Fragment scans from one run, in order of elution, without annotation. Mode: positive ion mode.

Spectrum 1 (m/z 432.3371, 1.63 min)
**above 30% of base peak** 414.336
**10-30%** 415.342 / 112.075 / 273.222
**below 10%** 255.207 / 432.342 / 161.131 / 412.326 / 416.342 / 140.105

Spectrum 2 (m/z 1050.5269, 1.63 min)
**above 30% of base peak** 1032.539 / 1033.545
**10-30%** 1034.547
**below 10%** 1050.540 / 394.310 / 1035.555 / 412.320 / 112.074

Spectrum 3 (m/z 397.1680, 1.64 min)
**above 30% of base peak** 190.085 / 351.169
**10-30%** 352.171 / 164.068 / 118.063 / 191.091 / 115.958
**below 10%** 133.968 / 266.102 / 91.054

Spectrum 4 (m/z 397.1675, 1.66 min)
**above 30% of base peak** 190.086 / 351.170
**10-30%** 118.064 / 352.174 / 164.070
**below 10%** 191.089 / 146.096 / 131.071 / 117.068 / 144.080

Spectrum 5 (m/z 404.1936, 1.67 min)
**above 30% of base peak** 404.196 / 199.097 / 339.227 / 193.068 / 261.102 / 173.070 / 397.962 / 335.111 / 107.052 / 150.956

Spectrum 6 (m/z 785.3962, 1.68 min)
**above 30% of base peak** 133.085 / 275.012 / 525.629

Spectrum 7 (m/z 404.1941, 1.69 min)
**above 30% of base peak** 193.075 / 261.099 / 338.121 / 247.933 / 335.105 / 321.224 / 389.152 / 222.117 / 305.162 / 113.059

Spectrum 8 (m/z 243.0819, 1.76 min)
**above 30% of base peak** 172.087 / 198.064 / 216.075
**10-30%** 170.072 / 145.073 / 199.069 / 200.080
**below 10%** 173.088 / 118.066 / 217.083

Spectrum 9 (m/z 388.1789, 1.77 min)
**above 30% of base peak** 191.069 / 133.064
**10-30%** 371.159
**below 10%** 353.150 / 179.077 / 121.061 / 163.071 / 192.075 / 151.036 / 134.065

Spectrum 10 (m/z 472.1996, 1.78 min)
**above 30% of base peak** 196.107 / 178.097
**10-30%** 110.071 / 184.106 / 197.108
**below 10%** 179.099 / 335.066 / 244.104 / 246.087 / 166.099

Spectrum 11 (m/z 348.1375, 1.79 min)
**above 30% of base peak** 136.061
**10-30%** 242.103 / 107.048
**below 10%** 137.063 / 148.060 / 108.050 / 243.096 / 271.165 / 240.089 / 84.954

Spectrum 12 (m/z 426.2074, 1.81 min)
**above 30% of base peak** 426.209 / 186.086 / 305.159 / 337.209 / 261.139 / 391.188 / 277.099 / 331.213 / 240.094 / 139.038

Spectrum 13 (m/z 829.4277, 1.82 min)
**above 30% of base peak** 622.029 / 211.094 / 209.070 / 555.807

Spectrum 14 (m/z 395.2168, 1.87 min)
**above 30% of base peak** 272.128
**10-30%** 212.106
**below 10%** 273.126 / 150.093 / 198.090 / 393.203 / 196.109 / 227.095 / 337.202 / 107.046

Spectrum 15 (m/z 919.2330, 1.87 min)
**above 30% of base peak** 303.049 / 177.053
**10-30%** 291.085 / 304.053 / 167.033
**below 10%** 245.081 / 178.055 / 97.028 / 217.087 / 465.104

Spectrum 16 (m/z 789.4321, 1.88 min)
**above 30% of base peak** 177.054 / 622.027 / 479.094 / 97.029 / 419.028 / 621.939 / 260.133 / 326.115
**10-30%** 691.920

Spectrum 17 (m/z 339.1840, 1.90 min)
**above 30% of base peak** 164.070 / 136.074
**10-30%** 165.072 / 182.081
**below 10%** 137.076 / 124.072

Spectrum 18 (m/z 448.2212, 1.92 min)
**above 30% of base peak** 448.227 / 375.204 / 207.051
**10-30%** 177.111 / 331.190 / 280.166 / 162.093 / 123.081 / 202.106 / 187.043

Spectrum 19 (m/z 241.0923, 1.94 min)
**above 30% of base peak** 181.075 / 199.088 / 154.064
**10-30%** 182.079
**below 10%** 200.089 / 153.057 / 180.068 / 155.061 / 141.057 / 146.063

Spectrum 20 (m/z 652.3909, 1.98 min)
**above 30% of base peak** 592.384 / 255.209 / 593.388 / 574.378
**10-30%** 545.345 / 435.275 / 256.215 / 273.223 / 634.392 / 575.378

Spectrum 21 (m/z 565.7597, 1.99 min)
**above 30% of base peak** 535.759 / 305.150 / 261.132 / 349.183 / 526.762 / 161.132 / 255.205 / 521.264 / 457.205 / 133.082

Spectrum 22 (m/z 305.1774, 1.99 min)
**above 30% of base peak** 180.101
**10-30%** 245.164 / 120.078 / 108.080 / 138.091 / 124.070
**below 10%** 181.105 / 244.113 / 166.087 / 121.083

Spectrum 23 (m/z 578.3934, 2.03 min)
**above 30% of base peak** 255.210 / 560.394 / 161.132
**10-30%** 256.213 / 561.394 / 147.116 / 393.208 / 435.273 / 576.388 / 273.221

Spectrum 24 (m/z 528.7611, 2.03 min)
**above 30% of base peak** 416.350 / 145.050 / 161.133 / 255.210 / 417.354 / 124.112 / 97.028
**10-30%** 127.039 / 147.115 / 457.208

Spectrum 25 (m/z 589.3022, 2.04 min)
**above 30% of base peak** 558.016 / 586.803 / 349.183 / 133.085 / 261.131 / 393.204 / 217.113 / 586.303 / 437.232 / 587.294

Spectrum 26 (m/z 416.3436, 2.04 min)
**above 30% of base peak** 273.220 / 255.210 / 161.131 / 398.344 / 399.332
**10-30%** 107.048 / 188.069 / 414.336 / 159.121 / 259.137

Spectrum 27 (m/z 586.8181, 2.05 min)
**above 30% of base peak** 558.013 / 437.241 / 394.220 / 349.188 / 133.087
**10-30%** 261.129 / 393.212 / 305.152 / 475.988 / 89.057

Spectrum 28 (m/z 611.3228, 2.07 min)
**above 30% of base peak** 470.264 / 345.181 / 486.261 / 471.265
**10-30%** 346.180 / 608.822 / 487.265
**below 10%** 393.210 / 133.084 / 472.267

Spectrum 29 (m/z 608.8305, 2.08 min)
**above 30% of base peak** 470.263 / 486.262 / 345.181
**10-30%** 471.265 / 487.261
**below 10%** 437.234 / 346.188 / 393.209 / 166.087 / 261.131

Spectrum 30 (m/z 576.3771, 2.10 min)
**above 30% of base peak** 255.209 / 161.131 / 435.274
**10-30%** 396.325 / 414.339 / 256.209 / 142.120 / 436.271 / 159.116 / 147.113

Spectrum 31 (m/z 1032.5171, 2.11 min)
**above 30% of base peak** 622.033 / 255.209 / 414.345 / 163.064 / 145.050 / 303.089 / 1028.498 / 414.090 / 1030.309 / 807.212

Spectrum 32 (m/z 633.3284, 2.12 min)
**above 30% of base peak** 630.337 / 437.238 / 261.131 / 305.157 / 630.834 / 133.081 / 89.059 / 349.178 / 155.067 / 87.041

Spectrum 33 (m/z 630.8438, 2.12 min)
**above 30% of base peak** 305.159 / 393.210 / 481.266 / 349.181 / 133.085 / 217.099 / 437.234 / 261.127 / 173.075 / 155.070

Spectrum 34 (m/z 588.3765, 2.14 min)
**above 30% of base peak** 570.376 / 136.111 / 255.210 / 571.383 / 134.095
**10-30%** 161.129 / 435.275 / 572.378 / 455.985 / 137.116

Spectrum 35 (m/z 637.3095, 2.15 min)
**above 30% of base peak** 344.172 / 343.164
**10-30%** 345.177 / 469.257 / 512.238
**below 10%** 513.240 / 470.259

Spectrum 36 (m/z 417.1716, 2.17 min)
**above 30% of base peak** 188.069 / 107.047 / 294.112
**10-30%** 130.063 / 234.090 / 146.059 / 189.073
**below 10%** 295.116 / 108.051 / 144.080

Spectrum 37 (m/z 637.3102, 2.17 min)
**above 30% of base peak** 344.172
**10-30%** 343.164 / 345.177 / 469.255 / 512.241
**below 10%** 513.248 / 470.257 / 133.085

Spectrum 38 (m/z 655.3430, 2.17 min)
**above 30% of base peak** 655.349
**10-30%** 652.845 / 133.083 / 305.158 / 653.350 / 437.236 / 652.337
**below 10%** 481.260 / 525.291 / 393.206

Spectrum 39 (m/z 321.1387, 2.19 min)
**above 30% of base peak** 258.113 / 230.117 / 190.085 / 216.101
**10-30%** 229.132 / 162.095 / 164.071 / 138.055 / 202.120 / 304.118

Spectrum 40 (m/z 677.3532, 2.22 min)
**above 30% of base peak** 674.360 / 481.262 / 133.083 / 674.859 / 675.358 / 393.210 / 261.129 / 177.111 / 305.159 / 349.182

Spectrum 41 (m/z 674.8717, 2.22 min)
**above 30% of base peak** 674.863 / 437.237 / 261.128 / 481.261 / 393.210 / 133.087 / 305.157 / 525.290 / 236.130 / 349.186

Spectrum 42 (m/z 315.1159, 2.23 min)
**above 30% of base peak** 133.063 / 123.042 / 145.063
**10-30%** 105.068 / 107.047 / 134.066
**below 10%** 279.103 / 161.059 / 131.051 / 264.075

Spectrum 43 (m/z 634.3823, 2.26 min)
**above 30% of base peak** 574.372 / 253.194 / 575.375
**10-30%** 545.347 / 271.205 / 149.095 / 433.258 / 616.383
**below 10%** 157.100 / 254.197

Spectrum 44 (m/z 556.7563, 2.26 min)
**above 30% of base peak** 526.755 / 527.253 / 253.194 / 149.095 / 456.198
**10-30%** 157.100 / 527.763 / 412.321 / 131.085 / 271.207

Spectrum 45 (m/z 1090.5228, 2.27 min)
**above 30% of base peak** 1030.524 / 1031.525
**10-30%** 1032.528 / 253.194 / 271.206 / 145.048 / 149.093
**below 10%** 163.061 / 365.286 / 394.310

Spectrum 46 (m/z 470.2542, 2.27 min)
**above 30% of base peak** 345.180 / 271.204 / 412.318 / 253.195
**10-30%** 383.294 / 166.085 / 413.319 / 346.182 / 394.312 / 121.097

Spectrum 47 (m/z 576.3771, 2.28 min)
**above 30% of base peak** 253.194 / 558.378 / 157.100 / 559.381
**10-30%** 271.205 / 254.197 / 147.116 / 114.090 / 159.115 / 126.126

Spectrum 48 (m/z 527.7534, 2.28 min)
**above 30% of base peak** 518.758 / 414.336 / 519.258 / 456.198 / 253.194
**10-30%** 519.759 / 456.701 / 157.100 / 415.339 / 479.138

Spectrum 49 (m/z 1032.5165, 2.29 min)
**above 30% of base peak** 414.336 / 396.325 / 576.388
**10-30%** 415.339 / 253.195 / 145.048 / 163.060 / 397.329 / 271.206 / 577.392

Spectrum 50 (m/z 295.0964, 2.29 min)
**above 30% of base peak** 97.026 / 115.036
**10-30%** 85.025 / 109.027 / 127.039
**below 10%** 133.066 / 149.066 / 87.043 / 202.109 / 98.030

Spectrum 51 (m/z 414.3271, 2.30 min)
**above 30% of base peak** 253.194 / 396.325 / 271.205 / 157.100
**10-30%** 397.328 / 147.116 / 159.115 / 254.196 / 175.110 / 133.100

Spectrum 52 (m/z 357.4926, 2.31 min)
**above 30% of base peak** 237.027 / 219.017 / 201.007
**10-30%** 279.036 / 189.007 / 261.025 / 159.113 / 253.198 / 158.996 / 107.084

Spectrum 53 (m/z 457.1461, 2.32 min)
**above 30% of base peak** 229.048 / 145.048 / 127.038 / 115.037 / 97.027
**10-30%** 133.051 / 185.058 / 230.056 / 85.025
**below 10%** 109.026

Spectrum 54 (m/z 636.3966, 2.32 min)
**above 30% of base peak** 576.388 / 255.210 / 577.391
**10-30%** 435.273 / 547.362 / 149.095 / 618.399
**below 10%** 161.131 / 256.213 / 436.276

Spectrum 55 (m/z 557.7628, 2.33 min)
**above 30% of base peak** 527.764 / 457.206 / 528.266
**10-30%** 457.708 / 528.768 / 519.254 / 161.131 / 149.095 / 518.759 / 255.209

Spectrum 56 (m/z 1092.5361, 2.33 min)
**above 30% of base peak** 1032.536 / 1033.540
**10-30%** 1034.544
**below 10%** 163.059 / 145.048 / 255.210 / 273.221 / 149.095 / 325.113 / 1074.547

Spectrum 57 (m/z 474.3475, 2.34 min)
**above 30% of base peak** 273.220 / 414.335 / 255.210
**10-30%** 161.131 / 415.339 / 385.310 / 149.095 / 274.223 / 396.323 / 163.111

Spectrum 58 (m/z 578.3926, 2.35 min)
**above 30% of base peak** 255.210 / 560.393 / 161.131
**10-30%** 561.396 / 435.273 / 256.214 / 273.221 / 147.116
**below 10%** 114.090 / 126.126

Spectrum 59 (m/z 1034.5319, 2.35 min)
**above 30% of base peak** 416.351 / 578.404
**10-30%** 417.354 / 398.341 / 273.221 / 163.059 / 145.048 / 255.211 / 435.273 / 579.406

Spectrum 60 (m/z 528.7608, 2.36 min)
**above 30% of base peak** 519.766 / 457.206 / 416.352 / 520.265 / 161.131 / 457.707
**10-30%** 255.210 / 520.767 / 417.354 / 462.751

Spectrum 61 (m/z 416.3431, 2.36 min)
**above 30% of base peak** 273.221 / 161.131 / 398.341 / 255.210
**10-30%** 399.344 / 274.224 / 147.116 / 256.213 / 162.135 / 126.126

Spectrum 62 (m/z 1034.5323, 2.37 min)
**above 30% of base peak** 416.351 / 578.404 / 255.210 / 273.221 / 145.048
**10-30%** 398.341 / 417.355 / 163.059 / 435.274 / 579.408

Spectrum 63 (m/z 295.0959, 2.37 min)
**above 30% of base peak** 97.026 / 115.037 / 85.026
**10-30%** 127.037 / 109.027 / 145.048
**below 10%** 99.042 / 86.027 / 193.052 / 98.030

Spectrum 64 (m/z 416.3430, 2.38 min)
**above 30% of base peak** 161.131 / 273.220 / 398.341 / 255.210
**10-30%** 399.343 / 274.224 / 147.115 / 256.213 / 159.116 / 126.127

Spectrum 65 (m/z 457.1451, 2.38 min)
**above 30% of base peak** 145.048 / 97.027 / 115.037 / 127.038 / 85.027
**10-30%** 133.048 / 109.026 / 163.059 / 199.073 / 241.069

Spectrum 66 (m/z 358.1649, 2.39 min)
**above 30% of base peak** 237.026 / 161.131 / 219.017 / 201.007 / 255.211 / 177.006 / 261.028 / 279.038 / 173.131
**10-30%** 98.974

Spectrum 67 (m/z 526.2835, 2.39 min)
**above 30% of base peak** 416.352 / 457.206 / 519.766 / 520.266 / 161.131 / 255.211 / 457.707 / 417.355
**10-30%** 145.048 / 462.750

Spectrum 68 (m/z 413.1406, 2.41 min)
**above 30% of base peak** 367.144 / 161.132
**10-30%** 368.147 / 273.221 / 398.341 / 255.211 / 107.047 / 261.101
**below 10%** 294.113 / 147.115

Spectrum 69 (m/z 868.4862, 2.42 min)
**above 30% of base peak** 273.223 / 416.353 / 865.323 / 177.049 / 255.212 / 866.296 / 217.983 / 159.079 / 431.174 / 637.695

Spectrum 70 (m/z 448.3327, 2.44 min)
**above 30% of base peak** 430.331
**10-30%** 431.334 / 273.220
**below 10%** 161.132 / 255.210 / 128.070 / 432.337 / 274.227

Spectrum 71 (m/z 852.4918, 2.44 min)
**above 30% of base peak** 850.504 / 430.325 / 609.294 / 231.114

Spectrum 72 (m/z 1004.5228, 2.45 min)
**above 30% of base peak** 416.345 / 273.224 / 255.209 / 97.026 / 578.402 / 398.343 / 579.415 / 430.334 / 155.070 / 180.099

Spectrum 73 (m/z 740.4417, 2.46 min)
**above 30% of base peak** 255.211 / 722.446
**10-30%** 145.048 / 273.221 / 723.448 / 256.214 / 430.329 / 161.132
**below 10%** 147.115 / 597.331

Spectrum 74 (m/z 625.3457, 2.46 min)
**above 30% of base peak** 622.029
**10-30%** 623.031 / 468.248 / 540.006
**below 10%** 593.332 / 344.173 / 477.989 / 469.252 / 558.017 / 594.335

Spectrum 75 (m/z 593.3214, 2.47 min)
**above 30% of base peak** 344.172 / 343.164 / 345.179 / 593.329 / 468.248
**10-30%** 470.263 / 591.318 / 469.257
**below 10%** 466.232 / 346.177

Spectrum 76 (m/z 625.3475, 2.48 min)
**above 30% of base peak** 622.029 / 623.032
**10-30%** 468.249 / 540.006 / 593.334
**below 10%** 344.172 / 477.989 / 469.253 / 558.017 / 594.336

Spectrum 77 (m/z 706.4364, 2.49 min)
**above 30% of base peak** 120.080 / 181.047 / 193.049 / 407.168 / 257.045 / 266.100 / 416.342 / 137.049 / 522.776 / 102.053

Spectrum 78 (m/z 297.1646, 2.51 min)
**above 30% of base peak** 285.159 / 166.085 / 213.136 / 211.122 / 212.129
**10-30%** 286.161 / 180.100 / 272.147 / 178.086 / 271.142

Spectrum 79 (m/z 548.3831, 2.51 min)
**above 30% of base peak** 255.210 / 530.380 / 401.136 / 508.214 / 416.350 / 405.265 / 493.994 / 417.355 / 159.115
**10-30%** 244.069

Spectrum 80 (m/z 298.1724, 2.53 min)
**above 30% of base peak** 285.159 / 166.085 / 213.137 / 212.129 / 225.137 / 180.099 / 272.151 / 211.121 / 126.089
**10-30%** 178.084

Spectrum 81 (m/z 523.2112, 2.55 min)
**above 30% of base peak** 294.112 / 107.047 / 236.107
**10-30%** 400.153 / 295.115 / 272.151
**below 10%** 188.069 / 401.158 / 271.143 / 252.102

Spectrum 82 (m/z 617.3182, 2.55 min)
**above 30% of base peak** 492.247 / 202.083 / 540.005 / 190.083 / 315.168 / 327.167 / 367.163
**10-30%** 148.074 / 493.247 / 477.985

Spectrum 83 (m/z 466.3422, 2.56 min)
**above 30% of base peak** 430.330 / 273.222 / 431.331
**10-30%** 161.131 / 255.211 / 274.222
**below 10%** 383.288 / 448.341 / 432.338 / 147.119

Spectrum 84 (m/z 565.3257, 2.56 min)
**above 30% of base peak** 300.183 / 299.177
**10-30%** 301.185 / 565.331 / 563.339 / 441.261
**below 10%** 424.256 / 302.185 / 527.764 / 126.089

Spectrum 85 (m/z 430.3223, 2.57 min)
**above 30% of base peak** 128.068
**10-30%** 273.219 / 161.131 / 255.210 / 156.100 / 140.106
**below 10%** 129.070 / 412.315 / 100.074 / 147.114

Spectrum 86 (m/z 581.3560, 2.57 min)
**above 30% of base peak** 578.405 / 456.285 / 579.408 / 331.199
**10-30%** 457.289 / 255.213 / 332.205 / 560.391 / 256.210
**below 10%** 180.101

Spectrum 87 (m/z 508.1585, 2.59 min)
**above 30% of base peak** 309.087 / 327.095 / 291.075
**10-30%** 299.100 / 310.089 / 281.090 / 490.157 / 255.076 / 328.100
**below 10%** 237.069

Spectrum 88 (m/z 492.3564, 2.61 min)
**above 30% of base peak** 474.357 / 475.357 / 414.334 / 299.237
**10-30%** 396.328 / 317.247 / 156.101 / 281.229
**below 10%** 300.243 / 161.136

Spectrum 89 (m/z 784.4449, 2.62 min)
**above 30% of base peak** 207.064 / 351.087 / 325.109
**10-30%** 462.194 / 255.210 / 307.096 / 766.452 / 369.122 / 273.219 / 229.156

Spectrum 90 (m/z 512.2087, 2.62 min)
**above 30% of base peak** 367.142
**10-30%** 368.148 / 395.138 / 107.046
**below 10%** 261.106 / 369.147 / 277.114 / 297.084 / 248.110 / 237.100

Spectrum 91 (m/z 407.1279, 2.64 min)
**above 30% of base peak** 286.026
**10-30%** 288.023 / 258.031 / 318.051 / 287.029
**below 10%** 260.028 / 320.050 / 259.035

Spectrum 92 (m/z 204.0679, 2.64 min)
**above 30% of base peak** 167.071 / 195.065 / 168.057 / 177.058 / 152.062 / 139.052 / 194.059 / 166.063 / 200.026
**10-30%** 175.030

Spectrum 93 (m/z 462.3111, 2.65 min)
**above 30% of base peak** 273.185 / 444.314 / 301.178 / 460.379
**10-30%** 445.304 / 283.172 / 121.101 / 274.189 / 199.098 / 171.115

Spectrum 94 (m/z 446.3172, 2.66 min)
**above 30% of base peak** 428.315 / 430.330
**10-30%** 429.320 / 161.132 / 273.220 / 271.204
**below 10%** 128.068 / 431.335 / 255.210 / 325.154

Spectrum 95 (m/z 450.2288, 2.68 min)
**above 30% of base peak** 430.330 / 325.154 / 431.334
**10-30%** 128.069 / 326.157
**below 10%** 429.319 / 273.220 / 432.341 / 255.208 / 250.108

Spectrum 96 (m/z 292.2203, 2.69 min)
**above 30% of base peak** 274.215
**10-30%** 246.221 / 163.136 / 275.217 / 176.142 / 120.079 / 108.076
**below 10%** 168.102 / 150.094 / 246.189

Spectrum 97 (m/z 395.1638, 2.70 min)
**above 30% of base peak** 243.087 / 244.092
**10-30%** 288.119 / 289.128 / 245.096
**below 10%** 147.042 / 287.114 / 137.057 / 105.069 / 229.073

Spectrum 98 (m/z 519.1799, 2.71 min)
**above 30% of base peak** 473.186 / 107.047 / 474.188 / 261.099 / 367.140
**10-30%** 400.156 / 354.155 / 123.042 / 368.148 / 517.248

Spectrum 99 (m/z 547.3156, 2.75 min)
**above 30% of base peak** 298.167 / 422.243 / 297.159
**10-30%** 272.149 / 299.170 / 423.248 / 271.144
**below 10%** 273.155 / 424.248 / 300.172

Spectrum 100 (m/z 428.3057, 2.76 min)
**above 30% of base peak** 128.069
**10-30%** 161.130 / 271.204 / 147.116 / 273.218 / 121.063 / 197.082 / 255.207
**below 10%** 116.071 / 149.062

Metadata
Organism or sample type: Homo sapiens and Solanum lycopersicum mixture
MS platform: maXis
Preparation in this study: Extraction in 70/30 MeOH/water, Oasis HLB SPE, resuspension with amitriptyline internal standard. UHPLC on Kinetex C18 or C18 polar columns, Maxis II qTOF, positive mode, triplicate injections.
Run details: extract: 70/30 methanol/water, SPE Oasis HLB; serum percent: 0; material: mixture of human serum (NIST SRM 1950), human fecal extracts and tomato seedling extract
Dataset: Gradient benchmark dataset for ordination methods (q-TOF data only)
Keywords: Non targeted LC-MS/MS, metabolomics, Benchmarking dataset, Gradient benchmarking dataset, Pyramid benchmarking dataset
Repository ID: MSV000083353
